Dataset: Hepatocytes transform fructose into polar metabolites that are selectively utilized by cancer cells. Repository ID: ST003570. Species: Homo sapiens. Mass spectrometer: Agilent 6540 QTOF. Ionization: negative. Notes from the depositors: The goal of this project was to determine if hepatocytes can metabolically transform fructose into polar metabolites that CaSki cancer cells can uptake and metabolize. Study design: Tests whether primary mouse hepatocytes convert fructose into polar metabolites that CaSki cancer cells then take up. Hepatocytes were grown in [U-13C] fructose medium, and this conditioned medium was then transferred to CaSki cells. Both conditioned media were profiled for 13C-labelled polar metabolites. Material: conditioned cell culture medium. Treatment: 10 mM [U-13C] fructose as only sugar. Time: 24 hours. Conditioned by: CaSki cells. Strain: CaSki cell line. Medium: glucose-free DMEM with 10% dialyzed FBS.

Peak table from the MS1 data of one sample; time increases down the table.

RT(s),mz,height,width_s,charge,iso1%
220,381.202,5.6e2,6,-,-
221,98.967,1.1e3,63,-,-
221,167.045,8.4e2,9,-,-
221,241.221,8.2e2,18,-,-
221,240.995,6.3e2,15,-,-
221,171.006,6.2e2,12,-,-
222,338.912,1.1e3,10,-,-
222,326.853,9.4e2,17,-,-
222,101.988,8.8e2,20,-,-
222,133.011,5.4e2,13,-,-
223,200.943,1.8e3,20,-,-
223,464.766,7.4e2,8,-,-
224,297.151,5.6e2,10,-,-
225,195.043,1.1e3,17,-,-
225,339.205,6.8e2,7,-,-
225,253.218,6.5e2,11,-,-
226,230.989,1.0e3,15,-,-
226,143.109,6.7e2,15,-,-
227,324.981,1.3e3,18,-,-
227,348.876,1.3e3,11,-,-
227,101.989,1.1e3,19,-,-
227,158.990,9.3e2,19,-,-
227,328.911,9.0e2,9,-,-
227,282.983,5.8e2,14,-,-
227,191.007,5.5e2,7,-,-
228,95.982,1.6e3,182,-,-
228,382.822,9.3e2,21,-,-
228,98.026,6.8e2,44,-,-
229,118.006,1.0e3,19,-,-
229,464.770,7.5e2,28,-,-
229,171.001,6.5e2,21,-,-
229,196.870,5.7e2,18,-,-
229,137.946,5.6e2,19,-,-
229,119.031,5.5e2,7,-,-
229,414.777,5.4e2,4,-,-
230,244.924,8.9e2,20,-,-
230,326.858,7.6e2,9,-,-
230,276.856,7.6e2,10,-,-
230,944.958,7.4e2,9,-,-
230,149.008,7.4e2,14,-,-
231,320.849,1.2e3,31,-,-
231,340.908,8.2e2,9,-,-
232,101.069,1.5e3,44,-,-
232,135.948,1.3e3,93,-,-
232,140.982,1.2e3,16,-,-
232,762.610,6.3e2,6,-,-
232,194.872,5.6e2,20,-,-
233,188.982,9.8e2,13,-,-
233,238.929,7.7e2,11,-,-
233,281.255,7.6e2,13,-,-
233,95.060,6.7e2,8,-,-
233,461.907,6.6e2,14,-,-
233,238.111,6.6e2,14,-,-
234,161.954,1.7e3,48,-,-
234,358.803,1.0e3,23,-,-
234,178.843,9.6e2,49,-,-
234,438.967,8.3e2,12,-,-
234,101.099,7.8e2,21,-,-
234,253.225,7.4e2,13,-,-
234,644.959,7.0e2,16,-,-
234,461.898,6.9e2,32,-,-
234,304.870,6.4e2,14,-,-
235,694.954,6.3e2,8,-,-
236,157.121,8.4e2,9,-,-
236,212.836,8.2e2,43,-,-
236,844.955,7.4e2,21,-,-
237,644.967,8.1e2,72,-,-
237,282.893,7.7e2,44,-,-
237,238.865,6.9e2,14,-,-
237,176.844,6.7e2,10,-,-
237,239.134,6.4e2,8,-,-
238,102.057,1.3e3,18,-,-
238,294.184,1.2e3,58,-,-
238,281.250,9.4e2,46,-,-
238,426.847,8.8e2,7,-,-
239,231.040,1.3e3,6,-,-
239,307.118,1.1e3,15,-,-
239,686.210,8.6e2,12,-,-
239,216.919,6.7e2,53,-,-
239,203.870,6.5e2,16,-,-
239,196.939,5.7e2,7,-,-
240,700.614,1.7e3,18,1,30
240,214.074,1.3e3,20,-,-
240,105.938,1.3e3,76,-,-
240,238.980,1.3e3,18,-,-
240,683.615,1.1e3,18,-,-
240,981.874,9.8e2,17,-,-
240,171.136,6.5e2,15,-,-
240,188.943,6.0e2,5,-,-
240,238.863,5.8e2,12,-,-
241,134.867,8.6e2,24,-,-
241,342.109,8.2e2,15,-,-
241,679.645,6.8e2,4,-,-
241,762.609,6.3e2,47,-,-
242,186.058,1.1e3,12,-,-
242,324.984,1.1e3,16,-,-
242,438.973,9.4e2,23,-,-
242,338.969,8.6e2,15,-,-
242,172.961,8.1e2,13,-,-
242,115.076,8.1e2,23,-,-
242,261.183,7.8e2,8,-,-
242,132.868,7.4e2,17,-,-
242,253.219,5.9e2,9,-,-
243,388.973,1.1e3,23,-,-
243,684.619,7.2e2,14,-,-
243,149.002,7.0e2,5,-,-
243,89.024,6.6e2,23,-,-
244,170.083,1.3e3,23,-,-
244,981.990,8.0e2,16,-,-
244,982.873,7.2e2,15,-,-
244,288.979,6.0e2,23,-,-
245,226.081,1.2e3,13,-,-
245,944.943,9.4e2,27,-,-
245,222.888,8.2e2,46,-,-
245,350.196,8.2e2,9,-,-
245,95.061,7.6e2,16,-,-
245,180.840,5.7e2,9,-,-
245,210.988,5.6e2,8,-,-
245,310.155,5.6e2,4,-,-
246,311.173,1.1e3,64,-,-
246,944.950,8.5e2,40,-,-
246,115.003,7.7e2,13,-,-
246,794.957,6.6e2,72,-,-
246,154.919,5.9e2,12,-,-
247,184.969,9.0e2,8,-,-
247,336.819,8.4e2,13,-,-
247,196.866,6.6e2,10,-,-
247,167.064,6.5e2,12,-,-
247,158.988,5.5e2,6,-,-
248,237.127,1.5e3,60,-,-
248,149.008,7.4e2,4,-,-
249,381.207,1.0e3,72,-,-
249,358.804,9.2e2,12,-,-
249,119.035,6.6e2,26,-,-
249,464.765,6.0e2,11,-,-
249,216.832,5.6e2,8,-,-
250,594.968,1.0e3,28,-,-
250,307.112,8.8e2,12,-,-
250,118.002,6.5e2,7,-,-
250,414.771,6.5e2,16,-,-
250,694.961,5.8e2,57,-,-
251,129.045,1.8e3,19,-,-
251,227.205,1.1e3,79,-,-
251,169.102,9.7e2,9,-,-
251,238.114,8.5e2,16,-,-
252,338.068,7.2e2,8,-,-
252,488.967,6.1e2,11,-,-
252,74.967,5.9e2,9,-,-
253,161.956,1.4e3,6,-,-
253,239.136,7.5e2,6,-,-
253,304.873,7.1e2,22,-,-
253,153.034,6.6e2,13,-,-
253,171.141,6.5e2,9,-,-
253,338.817,6.3e2,6,-,-
254,328.906,9.2e2,26,-,-
254,382.823,7.8e2,9,-,-
254,326.857,7.5e2,16,-,-
254,199.174,5.5e2,9,-,-
255,200.933,1.8e3,12,-,-
255,544.972,1.0e3,32,-,-
255,238.858,6.2e2,7,-,-
255,111.008,5.8e2,10,-,-
256,188.984,1.3e3,10,-,-
256,157.124,1.0e3,42,-,-
256,336.823,9.4e2,38,-,-
256,253.222,7.6e2,25,-,-
256,183.939,6.6e2,29,-,-
257,562.877,1.7e3,100,-,-
257,122.970,1.4e3,18,-,-
257,428.840,1.2e3,48,-,-
257,91.025,1.1e3,87,-,-
257,238.932,8.8e2,7,-,-
258,95.983,1.5e3,127,-,-
259,252.038,6.6e2,10,-,-
259,222.792,6.3e2,7,-,-
259,212.911,5.7e2,15,-,-
260,494.972,1.4e3,8,-,-
260,169.098,9.7e2,14,-,-
260,214.026,8.3e2,14,-,-
260,116.073,6.8e2,12,-,-
260,602.681,5.5e2,23,-,-
261,294.181,9.8e2,8,-,-
261,250.982,7.1e2,17,-,-
261,496.715,5.6e2,6,-,-
262,200.907,1.8e3,9,-,-
262,480.741,8.6e2,41,-,-
262,239.143,7.1e2,14,-,-
262,414.765,6.2e2,11,-,-
262,172.073,5.5e2,8,-,-
263,338.910,1.1e3,55,-,-
263,137.944,9.0e2,14,-,-
263,326.854,7.7e2,7,-,-
263,133.011,6.6e2,18,-,-
263,215.069,6.1e2,11,-,-
264,336.819,1.1e3,12,-,-
264,282.895,5.9e2,21,-,-
264,624.957,5.7e2,6,-,-
265,464.771,7.8e2,23,-,-
265,233.000,5.6e2,8,-,-
266,144.033,6.3e2,11,-,-
